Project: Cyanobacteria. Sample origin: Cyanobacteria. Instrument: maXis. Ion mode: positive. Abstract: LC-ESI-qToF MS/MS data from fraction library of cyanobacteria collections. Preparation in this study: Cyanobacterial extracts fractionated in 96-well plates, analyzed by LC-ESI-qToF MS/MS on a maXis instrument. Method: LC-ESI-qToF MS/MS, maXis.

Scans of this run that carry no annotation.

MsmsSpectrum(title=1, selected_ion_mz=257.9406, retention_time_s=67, mz=[101.9362,111.0462,123.9278,134.9310,134.9552,135.9663,136.9511,151.9412,152.9656,152.9880,178.9456,179.9468,180.9431,196.9562,198.9506,213.9779,218.0963,241.9786], ab=[0.074,0.066,0.084,0.086,1.000,0.091,0.113,0.083,0.088,0.066,0.958,0.154,0.115,0.459,0.096,0.071,0.074,0.081])

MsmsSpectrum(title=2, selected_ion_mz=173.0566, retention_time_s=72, mz=[97.9950,106.9993,116.0045,117.0022,120.0026,125.0079,126.0123,130.9636,132.0042,135.9477,137.0013,146.0066,155.0105], ab=[0.583,1.000,0.617,0.067,0.064,0.061,0.073,0.067,0.112,0.064,0.482,0.568,0.059])

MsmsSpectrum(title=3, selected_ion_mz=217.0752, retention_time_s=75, mz=[89.9781,97.9930,98.9965,107.0004,107.9983,116.0047,126.0101,134.9540,136.9239,137.0017,138.0002,138.1188,138.9973,140.0063,146.0055,147.0052,176.0073,178.0058], ab=[0.124,0.208,0.084,0.350,0.145,0.222,0.090,0.142,0.121,0.340,0.310,0.092,0.250,0.084,1.000,0.202,0.138,0.149])

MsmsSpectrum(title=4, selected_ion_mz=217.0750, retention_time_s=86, mz=[97.9937,99.9865,106.9996,107.9993,116.0047,134.9543,137.0000,137.0265,137.0470,138.0004,138.9987,145.0567,146.0064,147.0036,148.0029,176.0071,178.9445,196.9589], ab=[0.338,0.075,0.249,0.070,0.282,0.084,0.729,0.070,0.078,0.200,0.107,0.070,1.000,0.168,0.127,0.203,0.087,0.083])

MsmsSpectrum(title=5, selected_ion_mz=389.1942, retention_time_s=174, mz=[111.0452,125.0971,136.9760,167.0717,235.0443,247.0439,251.9445,267.1073,296.1501,308.9698,309.1531,312.0115,328.0488,332.1345,343.1166,350.0582,387.2304,389.1939], ab=[0.452,0.504,0.861,0.557,0.513,0.461,0.583,0.504,0.435,0.956,0.426,0.426,0.461,0.435,0.513,0.548,0.443,1.000])

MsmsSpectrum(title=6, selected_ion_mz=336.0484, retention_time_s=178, mz=[113.1333,117.0788,155.0990,159.0865,160.0526,176.9473,178.9490,179.9637,199.1099,239.0737,256.9581,257.9746,288.0081,297.8754,320.1065,324.9313,334.0488,334.2001], ab=[0.714,0.571,0.583,0.702,0.571,0.643,0.655,1.000,0.678,0.726,0.988,0.583,0.619,0.595,0.881,0.702,0.583,0.714])

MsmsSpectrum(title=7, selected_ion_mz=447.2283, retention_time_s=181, mz=[149.0570,174.0603,209.0740,217.9956,231.0584,239.0428,251.1680,289.1168,310.9543,344.1482,371.1586,374.8369,379.0561,423.1557,445.1696,445.2678,445.3255,447.2233], ab=[0.649,0.595,0.622,0.622,0.595,0.703,0.608,0.716,0.797,0.608,0.622,0.581,0.865,0.744,0.730,0.879,0.730,1.000])

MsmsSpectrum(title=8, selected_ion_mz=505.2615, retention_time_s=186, mz=[150.0767,163.0804,206.1263,274.1437,297.1474,305.1234,356.9052,358.1205,364.1716,411.0898,420.8512,431.3428,433.0432,470.2234,502.2316,503.0570,503.1418,503.2177], ab=[0.578,0.732,0.775,0.676,0.620,0.860,0.690,0.606,0.775,0.747,0.591,0.606,0.620,0.662,0.690,0.704,0.704,1.000])

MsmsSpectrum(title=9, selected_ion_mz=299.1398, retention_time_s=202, mz=[113.0972,139.0785,147.0910,157.0430,162.9720,163.0753,165.1199,171.1190,189.1643,223.9803,224.0696,239.2336,261.0790,273.1320,279.0975,279.1308,297.1736,297.2401], ab=[0.381,0.390,0.381,0.457,0.899,0.415,0.415,0.432,0.415,0.390,0.491,0.415,0.407,0.407,0.441,0.398,0.958,1.000])

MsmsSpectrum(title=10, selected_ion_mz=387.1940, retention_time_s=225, mz=[97.8955,118.9752,124.1156,136.9731,173.1326,202.1604,229.0397,230.1463,308.8986,325.0576,326.9811,327.2279,327.9884,328.2303,345.2427,365.1799,371.2210,387.1959], ab=[0.059,0.075,0.061,0.083,0.091,0.065,0.061,0.065,0.065,0.063,0.136,1.000,0.063,0.188,0.097,0.064,0.060,0.108])

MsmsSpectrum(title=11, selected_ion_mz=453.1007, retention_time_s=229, mz=[95.0826,199.1161,214.9104,240.1588,267.0269,301.1206,313.1772,317.0278,328.2281,336.9112,338.0335,349.2110,358.3103,359.1810,379.2396,393.2251,408.0868,451.2091], ab=[0.923,0.788,0.846,0.750,0.750,0.750,0.808,0.769,0.788,0.942,0.827,0.788,0.827,0.769,0.788,0.788,1.000,0.808])

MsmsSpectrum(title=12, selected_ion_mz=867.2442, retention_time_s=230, mz=[301.1413,303.1199,437.1920,438.1916,449.7476,450.4569,452.9354,453.1658,454.1682,455.1662,468.8238,474.2732,594.7469,679.7418,693.9436,757.2877,804.7512,819.5251], ab=[0.032,0.032,0.144,0.054,0.030,0.028,0.029,1.000,0.232,0.103,0.028,0.029,0.032,0.031,0.033,0.031,0.037,0.032])
